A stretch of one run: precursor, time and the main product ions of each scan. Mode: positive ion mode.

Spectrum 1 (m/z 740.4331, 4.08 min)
   peak_mz          I
---------------------
   137.060      12.78
   163.062      13.06
   184.072     100.00
   185.074      20.56
   323.095      14.44
   335.214      14.17
   351.220      17.77
   375.177      13.89
   738.368      15.55
   740.439      33.06

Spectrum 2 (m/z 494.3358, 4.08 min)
   peak_mz          I
---------------------
   123.079      19.95
   125.097      14.82
   209.120      12.94
   305.172      15.91
   314.268      15.91
   330.268      20.21
   473.238      12.67
   491.263     100.00
   491.308      44.48
   492.253      35.57

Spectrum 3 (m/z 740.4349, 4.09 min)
   peak_mz          I
---------------------
   149.099      10.99
   184.074     100.00
   185.077      10.72
   281.001      12.87
   365.194      14.21
   411.197      11.26
   462.252      12.60
   706.331      11.26
   737.431      19.84
   740.431      45.85

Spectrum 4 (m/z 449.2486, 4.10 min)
   peak_mz          I
---------------------
   189.113       5.25
   191.100       4.65
   275.145       4.54
   333.171       9.50
   334.170       4.95
   429.266       4.65
   430.259       8.28
   447.186       4.44
   447.242      21.62
   449.251     100.00

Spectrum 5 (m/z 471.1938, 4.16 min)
   peak_mz          I
---------------------
   179.109      15.93
   209.048      13.72
   227.129      14.71
   245.138      19.12
   259.098      15.20
   285.132      15.44
   301.093      15.69
   455.240      31.13
   469.270      24.02
   471.191     100.00

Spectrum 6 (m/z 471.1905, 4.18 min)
   peak_mz          I
---------------------
   187.144      12.19
   227.061      23.14
   227.131      12.19
   245.071      17.36
   263.081      23.14
   301.092      14.67
   455.224      11.57
   468.264      11.78
   469.266      18.18
   471.196     100.00

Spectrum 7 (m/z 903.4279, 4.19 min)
   peak_mz          I
---------------------
   227.055       6.35
   245.068       9.72
   263.078       8.53
   283.086       5.97
   301.098      16.91
   455.226      12.51
   471.192     100.00
   472.190      20.31
   473.193       8.76
   903.426      11.82

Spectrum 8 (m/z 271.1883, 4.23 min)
   peak_mz          I
---------------------
    81.072      12.68
   115.045      10.33
   166.076      14.45
   174.058       8.85
   178.808      11.21
   196.115       8.26
   199.183       7.97
   218.104       8.85
   269.166       9.14
   271.186     100.00

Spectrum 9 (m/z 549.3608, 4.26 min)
   peak_mz          I
---------------------
   175.113       2.16
   184.073       3.01
   213.113       2.35
   249.143       2.06
   335.188       2.22
   547.251       5.07
   547.291       6.75
   547.320       5.45
   547.363       4.66
   549.360     100.00

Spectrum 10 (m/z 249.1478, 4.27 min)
   peak_mz          I
---------------------
    99.068       8.29
   111.080       8.55
   133.035       6.99
   147.068       6.48
   153.063       6.22
   165.129       7.77
   211.076       8.29
   214.011       6.99
   219.119       9.84
   249.146     100.00

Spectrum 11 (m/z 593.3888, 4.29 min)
   peak_mz          I
---------------------
   227.125       3.92
   308.141       4.71
   321.205       4.18
   401.213       3.92
   415.216       4.32
   590.298       5.18
   590.340       4.38
   590.382       4.05
   591.315      26.56
   593.387     100.00

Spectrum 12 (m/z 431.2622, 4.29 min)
   peak_mz          I
---------------------
   109.106       4.34
   185.122       3.76
   227.121       5.93
   257.115       3.59
   279.124       4.01
   295.137       3.42
   304.086       3.34
   344.234       3.34
   429.236       7.43
   431.261     100.00

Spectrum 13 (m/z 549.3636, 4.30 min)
   peak_mz          I
---------------------
   125.097       9.86
   167.108       8.96
   184.077       9.47
   189.108       6.79
   293.173       6.27
   335.194       6.27
   491.252       8.45
   547.291      23.44
   547.370       9.22
   549.359     100.00

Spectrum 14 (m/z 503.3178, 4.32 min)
   peak_mz          I
---------------------
   125.097       5.17
   147.081       8.03
   175.134       4.29
   227.137       7.47
   233.174       4.37
   237.149       4.53
   257.164       4.53
   451.234       5.56
   501.276      14.87
   503.315     100.00

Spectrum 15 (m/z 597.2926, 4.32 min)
   peak_mz          I
---------------------
   183.099      13.50
   184.071      13.50
   189.114      13.50
   197.074      14.11
   245.156      13.50
   594.279      23.01
   594.393      49.68
   595.281      24.84
   595.333      60.74
   597.290     100.00

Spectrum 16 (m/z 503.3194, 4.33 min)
   peak_mz          I
---------------------
   163.108       3.77
   195.103       3.92
   197.131       5.35
   227.131       4.14
   247.142       3.84
   323.145       4.22
   467.318       6.03
   485.335       4.45
   501.246       8.51
   503.320     100.00

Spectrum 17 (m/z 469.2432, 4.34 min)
   peak_mz          I
---------------------
   121.063      13.50
   123.043      19.56
   227.133      11.57
   237.113      14.88
   282.156      10.47
   334.150      15.70
   451.306      20.67
   467.225      76.86
   467.267      63.38
   469.241     100.00

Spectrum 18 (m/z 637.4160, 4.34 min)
   peak_mz          I
---------------------
   233.114       6.76
   377.175       7.42
   419.231       7.68
   599.346       7.29
   634.321       9.14
   634.367      13.77
   635.197       9.67
   635.293      13.51
   635.377      67.14
   637.410     100.00

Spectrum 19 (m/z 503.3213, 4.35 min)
   peak_mz          I
---------------------
   162.082       5.04
   173.131       6.60
   245.139       8.88
   299.153       5.16
   345.195       6.00
   449.293       7.44
   467.266       5.52
   470.245      10.21
   501.248      13.68
   503.317     100.00

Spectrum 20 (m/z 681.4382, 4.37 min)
   peak_mz          I
---------------------
   123.081       7.67
   137.055       7.33
   184.077      11.33
   245.204       7.50
   420.238       7.50
   678.379      12.34
   679.326      10.33
   679.380      24.67
   679.445       9.83
   681.440     100.00

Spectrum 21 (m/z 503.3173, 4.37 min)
   peak_mz          I
---------------------
   218.119       5.87
   227.128       5.87
   237.129       5.28
   251.161       5.15
   304.162       5.15
   315.156       5.28
   346.213       6.35
   501.231       6.12
   501.299       9.59
   503.320     100.00

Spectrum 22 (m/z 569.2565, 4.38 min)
   peak_mz          I
---------------------
   333.152      14.43
   423.196      15.65
   535.298      14.67
   549.303      12.96
   566.269      15.41
   566.304      17.36
   566.370      19.31
   567.270      25.20
   567.316     100.00
   569.255      97.07

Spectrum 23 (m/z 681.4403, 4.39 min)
   peak_mz          I
---------------------
   184.069      18.08
   223.100      13.43
   305.155      14.25
   349.194      11.23
   362.243      11.51
   441.239      12.05
   660.366      12.33
   679.326      18.08
   679.379      43.29
   681.439     100.00

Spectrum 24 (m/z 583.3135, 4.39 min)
   peak_mz          I
---------------------
   197.091      12.18
   319.154      10.80
   551.309      11.20
   567.306      14.54
   580.281      14.54
   580.332      25.73
   581.263      66.41
   581.326      43.60
   581.361      64.84
   583.310     100.00

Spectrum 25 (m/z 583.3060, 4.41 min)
   peak_mz          I
---------------------
   227.132      12.03
   265.107      12.83
   357.211      13.90
   395.202      16.58
   580.314      18.71
   580.353      18.71
   581.254      63.92
   581.328      42.24
   581.361      40.65
   583.303     100.00

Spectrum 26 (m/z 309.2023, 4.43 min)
   peak_mz          I
---------------------
   109.101      18.37
   133.102      14.97
   137.094      18.71
   165.086      13.27
   187.147      13.94
   266.177      12.93
   291.191      13.61
   301.164      13.27
   307.165      17.35
   309.206     100.00

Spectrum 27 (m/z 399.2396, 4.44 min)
   peak_mz          I
---------------------
    93.071      14.64
   125.098      17.38
   166.128      14.33
   175.109      14.33
   211.131      27.44
   227.125      18.30
   245.067      14.03
   270.081      14.64
   379.245      19.20
   399.243     100.00

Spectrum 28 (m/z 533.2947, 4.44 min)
   peak_mz          I
---------------------
   123.082      34.03
   149.095      43.46
   227.130      48.18
   341.200      34.03
   355.213      73.81
   373.214      76.94
   401.215      35.60
   530.271      30.88
   531.257      86.93
   531.297     100.00

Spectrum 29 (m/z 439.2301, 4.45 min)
   peak_mz          I
---------------------
   139.114       8.16
   151.075       6.43
   312.129      10.26
   383.242       6.43
   425.253       8.78
   436.277      14.71
   437.210      11.13
   437.253      20.28
   437.291      10.38
   439.228     100.00

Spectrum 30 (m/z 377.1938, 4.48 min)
   peak_mz          I
---------------------
   127.113      11.59
   151.037      12.95
   202.183      12.05
   341.202      10.91
   347.139      10.46
   359.177      12.50
   361.231      12.05
   375.172      19.32
   375.218      15.69
   377.195     100.00

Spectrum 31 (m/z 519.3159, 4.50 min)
   peak_mz          I
---------------------
    99.045      24.83
   125.087      23.05
   245.135      22.35
   319.158      21.98
   359.203      35.83
   483.297      26.24
   501.310      60.64
   502.326      27.30
   517.276      85.83
   517.313     100.00

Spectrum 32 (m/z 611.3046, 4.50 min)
   peak_mz          I
---------------------
   184.077       7.35
   209.116       9.92
   387.245       7.70
   409.186       5.95
   423.192       7.93
   424.191       6.30
   608.344       8.98
   608.406      15.99
   609.324      25.20
   611.308     100.00

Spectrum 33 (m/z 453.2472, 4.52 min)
   peak_mz          I
---------------------
    93.071       5.92
   107.083       6.36
   185.135       6.21
   191.104       7.95
   205.161       8.24
   227.128      15.89
   289.165       5.92
   337.196       6.36
   451.264      41.77
   453.245     100.00

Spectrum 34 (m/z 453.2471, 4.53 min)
   peak_mz          I
---------------------
    87.043      14.37
   183.102      22.22
   209.116      15.99
   247.138      13.01
   271.128      13.82
   351.211      14.09
   391.247      11.93
   451.243      44.17
   451.278      31.71
   453.243     100.00

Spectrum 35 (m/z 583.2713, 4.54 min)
   peak_mz          I
---------------------
   123.043       6.26
   175.131       6.46
   228.123       5.11
   409.179       6.07
   423.201      11.46
   580.326      12.72
   580.357      13.29
   581.295      12.04
   581.331      11.27
   583.272     100.00

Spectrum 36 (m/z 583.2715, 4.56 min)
   peak_mz          I
---------------------
   117.090      15.08
   175.138      11.33
   353.200       8.29
   409.189       7.95
   565.347       9.58
   580.358      11.33
   581.306      14.37
   581.350      13.90
   581.362      15.19
   583.277     100.00

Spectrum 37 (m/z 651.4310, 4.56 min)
   peak_mz          I
---------------------
   213.112       7.34
   223.090       5.33
   227.131       6.73
   351.170      10.55
   613.316       5.43
   631.333       5.13
   648.385       5.83
   649.325       8.95
   649.358      13.56
   651.432     100.00

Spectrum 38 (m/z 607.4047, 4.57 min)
   peak_mz          I
---------------------
   189.110       3.37
   227.128       4.58
   305.174       3.05
   423.208       4.06
   535.320       3.32
   604.392       4.63
   605.307       4.63
   605.335       7.79
   605.404       8.64
   607.404     100.00

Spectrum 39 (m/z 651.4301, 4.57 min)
   peak_mz          I
---------------------
   167.105       4.61
   227.131       5.47
   415.213       4.53
   499.283       4.79
   648.348       5.13
   648.392       7.26
   649.296      10.42
   649.357      15.30
   649.398       8.12
   651.426     100.00

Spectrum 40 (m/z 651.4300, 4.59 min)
   peak_mz          I
---------------------
   125.097       8.62
   155.099       7.01
   163.114       7.12
   165.089       8.01
   227.127       8.51
   367.209       5.91
   451.261       5.01
   648.345       6.31
   649.355      23.74
   651.425     100.00

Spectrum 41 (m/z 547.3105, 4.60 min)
   peak_mz          I
---------------------
   213.111      74.80
   355.213      74.21
   359.208      71.95
   373.230      65.72
   387.232      41.65
   401.220      69.40
   511.293      61.20
   529.303     100.00
   530.305      52.41
   545.304      53.54

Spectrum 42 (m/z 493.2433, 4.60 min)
   peak_mz          I
---------------------
   101.070       3.92
   125.099       6.35
   127.074       5.40
   184.075       4.09
   249.115       4.18
   457.291       5.31
   490.306      12.45
   491.255       4.53
   491.305      20.89
   493.242     100.00

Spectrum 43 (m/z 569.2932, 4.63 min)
   peak_mz          I
---------------------
   227.123       6.34
   245.133       3.09
   359.213       2.64
   381.186       9.42
   395.199       4.19
   409.181       3.49
   535.323       3.24
   566.373       6.38
   567.307      10.93
   569.292     100.00

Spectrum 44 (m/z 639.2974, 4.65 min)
   peak_mz          I
---------------------
   159.119       8.31
   223.134       6.05
   437.221       6.17
   451.195      11.33
   499.227       6.68
   538.356       6.80
   636.362      17.63
   637.306      23.05
   637.371      18.14
   639.295     100.00

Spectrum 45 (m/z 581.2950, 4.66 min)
   peak_mz          I
---------------------
   209.080      14.39
   209.113       7.27
   211.095       6.68
   363.185       7.85
   395.208      10.75
   407.209       6.98
   521.314       7.56
   578.337      26.73
   579.352      52.93
   581.294     100.00

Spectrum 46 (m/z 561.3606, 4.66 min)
   peak_mz          I
---------------------
   227.130       7.86
   235.172       5.59
   413.216       6.03
   445.263       9.26
   541.309       6.03
   543.281       5.76
   558.302       5.94
   559.287      12.05
   559.332      17.55
   561.359     100.00

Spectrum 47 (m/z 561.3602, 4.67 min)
   peak_mz          I
---------------------
   125.095       5.16
   171.099       3.47
   191.108       3.68
   227.128       8.63
   245.142       4.74
   387.244       4.24
   541.282       4.74
   541.357       3.82
   559.319      18.74
   561.358     100.00

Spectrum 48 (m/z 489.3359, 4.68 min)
   peak_mz          I
---------------------
   195.115      47.27
   202.106      47.27
   205.123      46.16
   221.192      50.55
   305.191      43.94
   455.239      42.87
   455.280      45.05
   487.228      51.66
   487.266     100.00
   487.353      41.76

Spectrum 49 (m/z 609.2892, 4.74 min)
   peak_mz          I
---------------------
   161.097       3.60
   209.079       2.99
   251.126       3.19
   263.079       2.94
   421.186       6.80
   423.196       6.74
   607.293      11.28
   607.341       9.42
   607.407       5.41
   609.287     100.00

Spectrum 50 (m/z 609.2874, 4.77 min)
   peak_mz          I
---------------------
   109.101       4.10
   209.081       6.69
   421.182       7.20
   423.208       4.50
   435.238       4.21
   437.217       4.61
   606.342       3.99
   607.284       6.86
   607.327      13.27
   609.291     100.00

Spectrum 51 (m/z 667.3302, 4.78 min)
   peak_mz          I
---------------------
   283.157      12.68
   397.215      20.57
   479.212      13.64
   664.399      18.42
   664.431      14.11
   665.305      29.42
   665.343      39.94
   665.411      28.96
   665.445      96.63
   667.330     100.00

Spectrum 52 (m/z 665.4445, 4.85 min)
   peak_mz          I
---------------------
   125.097       3.00
   233.123       2.55
   247.134       2.06
   333.193       2.06
   403.275       2.40
   662.378       7.51
   663.325       3.29
   663.369      10.90
   663.419       9.62
   665.446     100.00

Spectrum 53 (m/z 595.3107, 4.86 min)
   peak_mz          I
---------------------
   117.091      13.06
   175.134       6.76
   209.077       5.51
   291.214       6.35
   367.271       3.35
   407.211       5.11
   408.216       3.40
   409.218       3.70
   593.327      21.17
   595.312     100.00

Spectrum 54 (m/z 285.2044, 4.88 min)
   peak_mz          I
---------------------
   140.040      11.79
   146.109       9.43
   181.130      10.77
   184.077      10.44
   245.071      13.81
   249.180      11.45
   251.199      11.79
   267.197      18.18
   283.179      10.10
   285.205     100.00

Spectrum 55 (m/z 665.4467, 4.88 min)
   peak_mz          I
---------------------
   227.125       6.87
   245.117       3.23
   251.141       4.31
   421.215       3.10
   475.250       3.30
   627.263       2.96
   630.402       2.90
   663.376       8.83
   663.425      10.04
   665.443     100.00

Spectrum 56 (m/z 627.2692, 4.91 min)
   peak_mz          I
---------------------
   213.109      15.54
   227.060      25.42
   227.129      35.77
   263.086      13.76
   453.182      20.07
   457.173      43.36
   624.031      34.62
   624.299      32.52
   625.320      39.48
   627.268     100.00

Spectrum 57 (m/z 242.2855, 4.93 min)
   peak_mz          I
---------------------
   130.160       8.19
   131.006       6.78
   141.115       8.19
   183.100      11.87
   183.140       6.78
   196.182       9.61
   205.035       8.76
   207.160       7.91
   229.950       7.91
   242.286     100.00

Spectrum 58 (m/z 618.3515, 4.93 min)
   peak_mz          I
---------------------
   245.934      48.88
   247.935      46.90
   289.946      42.97
   290.925      50.29
   393.972      53.96
   477.990      60.94
   540.003     100.00
   558.018      47.46
   583.305      55.62
   615.350      49.15

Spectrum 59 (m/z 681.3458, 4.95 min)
   peak_mz          I
---------------------
   123.078      11.68
   184.071      13.87
   227.127      19.95
   437.223      14.60
   455.320      15.33
   523.269      12.41
   661.402      11.19
   679.329      59.86
   679.421      78.56
   681.346     100.00

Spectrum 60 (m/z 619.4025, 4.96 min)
   peak_mz          I
---------------------
   227.128      15.08
   245.937      19.41
   393.975      22.92
   413.219      15.61
   455.985      17.15
   477.991      26.07
   540.007      46.39
   558.015      20.58
   617.362      29.96
   619.403     100.00

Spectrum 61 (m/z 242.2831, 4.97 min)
   peak_mz          I
---------------------
    77.007       7.97
    81.069       7.69
    95.091      12.08
    97.105       6.32
   105.071       5.49
   121.112       7.42
   125.096       5.49
   140.022       9.61
   185.120       8.51
   242.283     100.00

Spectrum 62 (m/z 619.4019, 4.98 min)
   peak_mz          I
---------------------
   243.937      11.85
   245.935      11.63
   287.947      15.53
   413.974      13.83
   475.989      11.63
   477.987      12.29
   540.004      33.47
   558.012      13.90
   617.350      15.23
   619.402     100.00

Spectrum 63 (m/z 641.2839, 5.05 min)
   peak_mz          I
---------------------
   125.095      14.58
   227.060      20.35
   227.128      40.84
   245.069      23.08
   263.082      19.76
   401.219      17.90
   453.181      36.08
   625.322      15.30
   639.333      57.86
   641.284     100.00

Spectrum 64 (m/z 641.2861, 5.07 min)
   peak_mz          I
---------------------
   189.110      14.78
   227.058      42.33
   227.129      74.12
   245.070      43.99
   263.079      20.89
   453.182      61.38
   471.191      23.66
   638.373      29.39
   639.337      31.25
   641.286     100.00

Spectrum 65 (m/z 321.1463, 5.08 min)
   peak_mz          I
---------------------
   107.083      27.95
   125.095      50.00
   171.100      22.56
   189.113      22.07
   209.050      31.38
   227.057      75.52
   245.069      68.15
   263.081     100.00
   319.187      42.16
   321.144      65.71

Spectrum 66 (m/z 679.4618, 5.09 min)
   peak_mz          I
---------------------
   184.073       3.12
   211.092       2.93
   227.131       3.96
   437.229       2.04
   493.238       4.94
   641.290       2.81
   676.368       2.04
   676.407       2.65
   677.332       4.43
   679.461     100.00

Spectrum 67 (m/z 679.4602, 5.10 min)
   peak_mz          I
---------------------
   184.074       2.33
   227.131       1.82
   267.119       1.79
   365.229       1.41
   367.213       1.33
   493.247       1.36
   642.354       1.43
   677.306       3.65
   677.387       4.75
   679.460     100.00

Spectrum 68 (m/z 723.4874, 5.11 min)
   peak_mz          I
---------------------
   151.118       3.37
   184.077      13.35
   409.224       6.98
   481.269       3.43
   720.428       5.82
   721.336       3.92
   721.372       4.10
   721.428       6.37
   721.473       5.27
   723.486     100.00

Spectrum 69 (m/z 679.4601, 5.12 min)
   peak_mz          I
---------------------
   184.073       1.52
   227.130       1.14
   267.118       1.03
   453.253       1.25
   493.238       0.87
   676.397       1.85
   677.331       2.29
   677.384       2.13
   677.428       1.95
   679.461     100.00

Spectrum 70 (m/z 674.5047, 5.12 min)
   peak_mz          I
---------------------
   117.091      29.08
   175.114      21.57
   175.133      25.17
   241.163      20.26
   305.203      25.49
   471.262      20.26
   657.474      39.55
   671.386      34.64
   672.466      24.51
   674.498     100.00

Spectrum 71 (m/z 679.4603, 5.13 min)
   peak_mz          I
---------------------
   184.072       0.88
   227.131       0.97
   305.136       0.73
   453.248       0.79
   623.339       0.73
   676.369       1.08
   676.497       0.80
   677.324       1.60
   677.373       2.22
   679.460     100.00

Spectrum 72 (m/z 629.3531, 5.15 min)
   peak_mz          I
---------------------
   227.127      40.28
   245.139      52.05
   369.228      40.82
   387.240      62.74
   441.245      58.64
   469.247      38.35
   611.340      78.08
   612.343      32.89
   626.318     100.00
   627.344      52.59

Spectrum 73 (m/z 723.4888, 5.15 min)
   peak_mz          I
---------------------
   125.055       4.01
   184.073      11.04
   237.117       3.52
   467.268       4.08
   535.291       4.50
   720.379       4.29
   720.413       4.43
   721.364      11.96
   721.417       7.45
   723.485     100.00

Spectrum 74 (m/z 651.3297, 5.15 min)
   peak_mz          I
---------------------
   184.075      17.27
   227.128      13.44
   335.217      11.17
   337.168      13.09
   337.239      10.64
   370.233      10.30
   648.399      14.31
   649.320      34.03
   649.372      56.35
   651.336     100.00

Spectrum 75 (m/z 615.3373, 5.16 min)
   peak_mz          I
---------------------
   227.131      38.92
   409.223      48.83
   427.231      35.62
   579.313      29.00
   581.319      23.82
   595.320      36.55
   597.332      38.21
   598.330      32.54
   612.345     100.00
   613.345      60.16

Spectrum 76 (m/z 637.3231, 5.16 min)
   peak_mz          I
---------------------
   173.100       6.17
   235.164       5.84
   291.162       6.17
   335.216       6.83
   617.368       8.59
   634.302       6.39
   634.353      10.57
   635.336      18.62
   635.377      42.19
   637.318     100.00

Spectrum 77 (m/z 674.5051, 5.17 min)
   peak_mz          I
---------------------
   117.089      60.60
   131.070      33.33
   175.133      42.80
   189.113      48.10
   227.128      37.11
   655.325      26.90
   657.484      31.81
   671.368      38.26
   671.417      33.72
   674.508     100.00

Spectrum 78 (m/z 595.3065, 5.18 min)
   peak_mz          I
---------------------
   155.101       3.21
   211.093       3.59
   227.125       3.53
   228.135       3.10
   239.130       3.05
   407.202       6.63
   439.234       3.21
   592.335      10.71
   593.329      18.54
   595.308     100.00

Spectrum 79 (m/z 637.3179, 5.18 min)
   peak_mz          I
---------------------
   171.110       8.12
   263.117       7.52
   321.203       8.27
   449.214      13.83
   453.289       7.37
   563.283       7.52
   634.351       9.17
   634.387      10.22
   635.371      42.26
   637.320     100.00

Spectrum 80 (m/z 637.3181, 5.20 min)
   peak_mz          I
---------------------
   291.199      11.96
   317.176      11.74
   335.225      10.38
   354.220       9.93
   393.237      11.51
   441.343      11.06
   634.328      11.96
   635.222      10.16
   635.365      49.88
   637.318     100.00

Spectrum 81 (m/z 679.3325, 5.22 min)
   peak_mz          I
---------------------
   184.076      24.22
   469.234       5.76
   489.273       6.81
   491.216       7.55
   659.364       5.45
   676.412       5.87
   677.332      14.58
   677.394      25.27
   677.443      44.56
   679.326     100.00

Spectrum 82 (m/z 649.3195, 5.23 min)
   peak_mz          I
---------------------
   249.112       2.51
   399.240       3.07
   423.213       3.31
   461.217       5.06
   529.726       2.65
   628.398       2.74
   646.361       3.74
   647.341       9.79
   647.406       6.38
   649.321     100.00

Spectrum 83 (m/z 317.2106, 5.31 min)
   peak_mz          I
---------------------
    95.086      11.07
   161.136      11.91
   163.114      11.91
   175.147      12.59
   225.046      13.26
   263.241      15.44
   281.246      15.60
   299.056      13.93
   299.256      12.08
   317.208     100.00

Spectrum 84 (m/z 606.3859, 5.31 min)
   peak_mz          I
---------------------
   142.085      37.71
   154.085      54.96
   425.339      53.16
   426.327     100.00
   427.322      53.16
   427.356      94.98
   444.329      40.45
   603.367      62.74
   604.356      33.63
   606.383      82.70

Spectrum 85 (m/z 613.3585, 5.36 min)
   peak_mz          I
---------------------
   227.129     100.00
   369.233      35.69
   387.237      37.94
   425.255      49.19
   453.248      37.30
   595.356      41.80
   597.336      33.13
   610.327      51.46
   611.324      43.73
   613.362      28.30

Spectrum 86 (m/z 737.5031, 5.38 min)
   peak_mz          I
---------------------
   184.073       2.00
   227.126       2.28
   234.179       1.68
   244.152       1.15
   415.226       1.20
   463.274       0.99
   719.508       0.96
   735.400       3.70
   735.487       2.60
   737.502     100.00

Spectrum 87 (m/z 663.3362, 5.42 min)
   peak_mz          I
---------------------
   184.073       3.50
   225.131       3.40
   227.128       3.55
   249.112       6.20
   349.198       3.75
   475.230       6.85
   660.343       5.75
   661.320       3.40
   661.396       9.84
   663.336     100.00

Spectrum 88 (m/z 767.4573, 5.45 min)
   peak_mz          I
---------------------
   167.111       8.33
   193.127       9.55
   227.123      13.02
   245.131      13.72
   443.200       8.33
   579.347      12.50
   763.439      11.80
   765.415      34.72
   765.451      36.82
   767.451     100.00

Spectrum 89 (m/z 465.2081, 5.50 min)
   peak_mz          I
---------------------
   183.095       5.20
   261.041       5.08
   385.293     100.00
   386.298      17.14
   419.181      20.92
   435.145       8.75
   443.189       7.21
   444.354       6.03
   447.297       6.03
   458.159       5.08

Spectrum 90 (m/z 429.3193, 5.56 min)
   peak_mz          I
---------------------
   197.134      13.24
   347.181       7.99
   393.280       9.36
   400.705       8.22
   409.367      10.27
   415.288       8.45
   427.111       8.45
   427.233      14.16
   427.367      10.73
   429.318     100.00

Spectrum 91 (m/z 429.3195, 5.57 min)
   peak_mz          I
---------------------
   129.070       5.42
   166.127       7.88
   170.086       7.06
   179.146       6.08
   235.110       5.58
   427.253       6.57
   427.294      10.02
   427.324       6.57
   427.365       6.40
   429.322     100.00

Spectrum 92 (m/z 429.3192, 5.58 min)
   peak_mz          I
---------------------
   117.091      14.88
   123.093       7.55
   157.104       8.81
   245.004       7.34
   259.204       7.76
   410.336       9.64
   411.296       9.01
   413.340       7.55
   427.298       8.39
   429.319     100.00

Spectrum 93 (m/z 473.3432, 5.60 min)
   peak_mz          I
---------------------
   117.092      11.13
   135.083       7.86
   146.109       8.84
   161.130       7.37
   233.150      10.31
   233.175      12.11
   455.294       9.49
   471.266      10.15
   471.324      10.80
   473.342     100.00

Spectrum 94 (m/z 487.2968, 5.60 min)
   peak_mz          I
---------------------
   383.157      20.79
   401.164      34.72
   407.336      73.83
   408.337      34.11
   419.176      81.93
   420.184      18.71
   437.186      58.40
   442.194     100.00
   460.199      19.34
   485.333      21.20

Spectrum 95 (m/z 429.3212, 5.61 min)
   peak_mz          I
---------------------
   101.058       9.67
   108.086      14.50
   117.090      19.34
   137.106      11.15
   185.129      15.43
   211.143      10.03
   233.175       9.85
   412.262       9.11
   427.363       9.48
   429.319     100.00

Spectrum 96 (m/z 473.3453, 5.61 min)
   peak_mz          I
---------------------
    93.069      12.01
   117.090       9.21
   135.116      13.98
   161.108       9.70
   291.212       9.54
   394.318       9.54
   403.197       9.54
   457.329      14.31
   471.338      14.64
   473.346     100.00

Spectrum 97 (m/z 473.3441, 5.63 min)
   peak_mz          I
---------------------
   109.097       8.91
   115.079       8.26
   117.093      13.29
   146.113       7.62
   233.175       9.89
   289.171      10.05
   458.350       7.78
   471.285       8.11
   471.340      17.50
   473.343     100.00

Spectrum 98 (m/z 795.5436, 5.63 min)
   peak_mz          I
---------------------
   121.103       2.23
   147.117       3.29
   184.074       2.96
   227.128       7.37
   249.186       2.23
   589.339       2.90
   791.441       2.01
   792.468       3.35
   793.435       2.73
   795.544     100.00

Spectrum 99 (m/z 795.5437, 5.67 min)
   peak_mz          I
---------------------
   310.128       0.79
   732.311       1.03
   791.459       0.95
   791.599       1.62
   792.421       1.27
   792.460       1.34
   792.591       1.06
   793.413       1.42
   793.467       1.52
   795.546     100.00

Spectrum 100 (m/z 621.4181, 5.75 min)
   peak_mz          I
---------------------
   245.936      19.25
   331.954      14.50
   413.980      14.33
   455.985      11.98
   475.995      18.90
   477.989      19.42
   540.005      43.77
   558.018      21.86
   619.311      35.94
   621.419     100.00
